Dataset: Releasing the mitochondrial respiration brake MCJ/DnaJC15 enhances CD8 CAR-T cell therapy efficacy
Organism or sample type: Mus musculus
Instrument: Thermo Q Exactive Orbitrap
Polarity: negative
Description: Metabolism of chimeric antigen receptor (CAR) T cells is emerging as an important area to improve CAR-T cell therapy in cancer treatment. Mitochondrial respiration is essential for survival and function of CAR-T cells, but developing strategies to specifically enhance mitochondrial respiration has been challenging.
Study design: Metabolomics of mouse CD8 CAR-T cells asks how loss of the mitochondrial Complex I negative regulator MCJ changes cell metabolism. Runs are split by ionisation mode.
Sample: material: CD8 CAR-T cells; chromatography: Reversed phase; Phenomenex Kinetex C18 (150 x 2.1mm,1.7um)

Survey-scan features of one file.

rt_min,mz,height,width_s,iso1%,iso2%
0.83,275.930,8.3e4,6,-,-
0.83,259.022,7.3e4,8,-,-
0.84,165.005,2.4e5,2,-,-
0.84,208.940,9.9e4,14,-,-
0.84,162.955,7.0e4,14,-,-
0.84,166.013,6.5e4,1,-,-
0.84,261.914,6.0e4,6,-,-
0.84,288.948,6.0e4,14,-,-
0.84,160.939,2.8e5,15,-,-
0.84,141.017,5.9e5,2,-,-
0.84,274.932,5.4e4,6,-,-
0.85,129.976,6.0e4,5,-,-
0.87,80.917,2.8e5,3,-,-
0.87,162.839,4.8e4,7,-,-
0.87,146.966,1.2e5,5,-,-
0.87,204.944,8.2e4,6,-,-
0.88,129.019,1.2e5,2,-,-
0.88,302.963,6.3e4,16,-,-
0.88,148.044,6.1e5,2,6,4
0.88,216.031,1.2e5,2,-,-
0.89,74.025,1.5e5,17,-,-
0.89,232.975,1.8e5,7,9,-
0.89,547.957,1.7e5,27,-,-
0.89,174.970,7.8e4,7,-,-
0.90,98.025,2.1e5,13,-,-
0.90,218.960,1.7e5,7,-,-
0.90,111.020,1.1e5,2,-,-
0.90,137.036,9.2e4,1,-,-
0.90,352.064,7.7e4,1,-,-
0.90,279.039,4.6e5,1,-,-
0.90,248.054,4.3e5,1,-,-
0.90,120.032,1.6e5,14,-,-
0.90,135.031,1.4e5,1,-,-
0.90,242.078,1.3e5,1,-,-
0.90,163.040,9.9e4,1,-,-
0.90,173.046,6.7e4,2,-,-
0.90,158.939,6.6e4,14,-,-
0.90,157.051,5.3e4,1,-,-
0.91,243.062,5.7e5,1,-,-
0.91,279.016,3.0e5,2,-,-
0.91,268.987,3.0e5,1,-,-
0.91,258.958,2.6e5,2,-,-
0.91,212.090,1.9e5,2,-,-
0.91,293.032,1.9e5,3,-,-
0.91,260.955,1.8e5,2,-,-
0.91,292.034,1.6e5,2,-,-
0.91,289.068,1.3e5,1,-,-
0.91,278.018,1.3e5,3,-,-
0.91,115.051,1.3e5,35,-,-
0.91,85.004,9.4e4,49,-,-
0.91,270.984,8.0e4,2,-,-
0.91,280.014,5.5e4,2,-,-
0.91,170.833,9.1e4,3,-,-
0.91,168.836,5.9e4,6,-,-
0.92,80.917,3.1e5,2,-,-
0.92,200.965,1.9e5,2,-,-
0.92,278.943,1.4e5,6,-,-
0.92,202.961,8.0e4,2,-,-
0.92,173.869,7.7e4,12,-,-
0.92,183.898,6.3e4,6,-,-
0.93,306.938,2.2e5,2,-,-
0.93,238.969,8.6e4,23,-,-
0.93,129.879,5.8e4,6,-,-
0.93,190.067,7.1e4,2,-,-
0.93,236.072,6.5e4,2,-,-
0.93,244.972,6.3e4,5,-,-
0.93,218.061,6.0e4,2,-,-
0.93,184.950,4.9e4,4,-,-
0.93,86.025,1.2e5,20,-,-
0.93,109.041,9.8e4,25,-,-
0.94,166.994,2.0e5,4,-,-
0.94,378.134,9.0e4,2,17,-
0.94,256.955,8.5e4,5,-,-
0.94,226.981,5.5e4,4,-,-
0.94,176.979,5.1e4,2,-,-
0.94,200.965,3.4e5,1,-,-
0.94,103.040,3.0e5,5,5,-
0.94,106.993,2.8e5,3,-,-
0.94,217.003,2.6e5,14,-,-
0.94,137.004,1.9e5,3,-,-
0.94,206.973,1.1e5,3,-,-
0.94,224.978,1.1e5,3,-,-
0.94,196.983,9.7e4,2,-,-
0.94,148.984,8.4e4,3,-,-
0.94,134.988,7.9e4,3,-,-
0.94,121.009,7.5e4,4,-,-
0.94,256.991,7.4e4,4,-,-
0.94,234.041,6.9e4,2,-,-
0.94,191.014,6.4e4,3,-,-
0.94,272.967,5.2e4,5,-,-
0.94,193.993,4.9e4,2,-,-
0.95,207.009,5.7e5,3,7,10
0.95,242.976,4.7e5,4,4,-
0.95,182.955,3.6e5,4,-,-
0.95,221.025,3.3e5,3,9,-
0.95,222.956,2.1e5,19,-,-
0.95,122.988,1.8e5,3,-,-
0.95,295.080,1.8e5,3,10,12
0.95,165.837,1.5e5,7,-,-
0.95,210.950,1.3e5,5,-,-
0.95,130.965,1.1e5,19,-,-
0.95,202.961,1.0e5,5,-,-
0.95,182.967,9.0e4,2,-,-
0.95,270.971,9.0e4,4,-,-
0.95,210.962,8.3e4,2,-,-
0.95,303.961,8.2e4,17,-,-
0.95,285.932,7.5e4,3,-,-
0.95,201.026,6.7e4,14,-,-
0.95,132.868,6.2e4,3,-,-
0.95,299.948,6.2e4,4,-,-
0.95,154.960,5.8e4,4,-,-
0.95,257.925,5.4e4,13,-,-
0.95,163.840,1.4e5,7,-,-
0.95,214.981,8.3e4,4,-,-
0.95,190.859,8.3e4,6,-,-
0.95,229.960,8.2e4,5,-,-
0.95,166.002,8.2e4,3,-,-
0.95,187.010,7.6e4,15,-,-
0.95,322.798,5.8e4,4,-,-
0.95,298.950,5.6e4,3,-,-
0.96,342.891,6.4e4,8,-,-
0.96,356.907,5.8e4,8,-,-
0.96,220.960,5.5e5,20,8,10
0.96,176.970,2.1e5,17,-,-
0.96,131.035,1.2e5,3,-,-
0.96,161.937,8.0e4,17,-,-
0.97,176.950,1.8e5,18,-,-
0.97,119.963,8.3e4,15,-,-
0.97,174.983,5.1e4,13,-,-
0.97,207.942,3.5e5,17,-,-
0.97,193.927,1.2e5,8,-,-
0.97,175.953,6.1e4,11,-,-
0.97,327.878,5.8e4,8,-,-
0.97,304.832,5.4e4,5,-,-
0.98,121.030,1.7e5,4,-,-
0.98,271.004,5.0e4,2,-,-
0.98,80.917,3.1e5,6,-,-
0.98,341.894,8.0e4,8,-,-
0.98,328.876,6.2e4,8,-,-
0.98,333.092,5.4e4,2,-,-
0.98,163.953,3.6e5,18,-,-
0.98,157.051,7.9e4,3,-,-
0.98,355.909,7.4e4,7,-,-
0.99,117.056,2.8e5,1,15,-
0.99,127.040,1.4e5,2,-,-
0.99,83.050,4.9e4,2,-,-
0.99,322.045,4.9e4,8,-,-
1.00,267.074,1.5e5,2,10,-
1.00,141.017,5.8e5,4,-,-
1.00,115.040,5.1e5,3,5,-
1.00,187.061,5.7e4,6,-,-
1.00,203.002,5.3e4,2,-,-
1.01,78.919,2.7e5,12,-,-
1.02,328.045,3.5e5,2,10,-
1.02,218.103,3.4e5,2,9,-
1.02,68.014,2.6e5,42,-,-
1.02,110.985,6.3e4,8,-,-
1.03,232.065,2.1e5,2,11,-
1.03,140.012,1.8e5,12,-,-
1.03,145.051,3.5e5,2,6,-
1.03,129.056,2.8e5,4,-,-
1.04,160.936,1.3e5,10,-,-
1.05,78.959,4.4e5,2,-,-
1.05,121.030,1.2e5,1,-,-
1.06,75.009,2.0e5,1,-,-
1.06,346.056,1.1e5,13,-,-
1.07,112.986,3.9e5,39,-,-
1.07,121.030,1.4e5,3,-,-
1.07,165.019,3.6e5,2,-,-
1.07,238.892,1.1e5,5,-,-
1.07,155.903,8.2e4,15,-,-
1.07,219.563,7.3e4,2,-,-
1.07,214.906,6.4e4,13,-,-
1.07,158.082,5.9e4,3,-,-
1.08,179.014,1.6e5,27,-,-
1.08,120.032,1.5e5,3,-,-
1.08,80.917,2.7e5,4,-,-
1.08,199.893,1.7e5,4,-,-
1.09,98.025,1.7e5,2,-,-
1.09,212.910,1.6e5,19,-,-
1.09,154.905,7.6e4,11,-,-
1.09,201.077,5.1e4,10,-,-
1.09,164.957,2.4e5,5,-,-
1.09,74.025,1.5e5,1,-,-
1.09,198.895,7.5e4,15,-,-
1.09,133.014,7.1e4,16,-,-
1.10,379.097,1.8e5,2,21,-
1.10,267.880,5.3e4,13,-,-
1.10,176.970,1.2e5,16,-,-
1.11,163.953,1.7e5,2,-,-
1.11,171.066,1.6e5,3,8,-
1.11,198.918,8.7e4,22,-,-
1.11,140.012,2.2e5,4,-,-
1.12,159.066,1.9e5,3,8,-
1.12,196.895,1.0e5,3,-,-
1.12,80.917,2.7e5,1,-,-
1.12,98.025,2.0e5,1,-,-
1.12,213.908,1.9e5,21,-,-
1.12,219.087,6.0e4,4,-,-
1.12,162.982,5.0e4,2,-,-
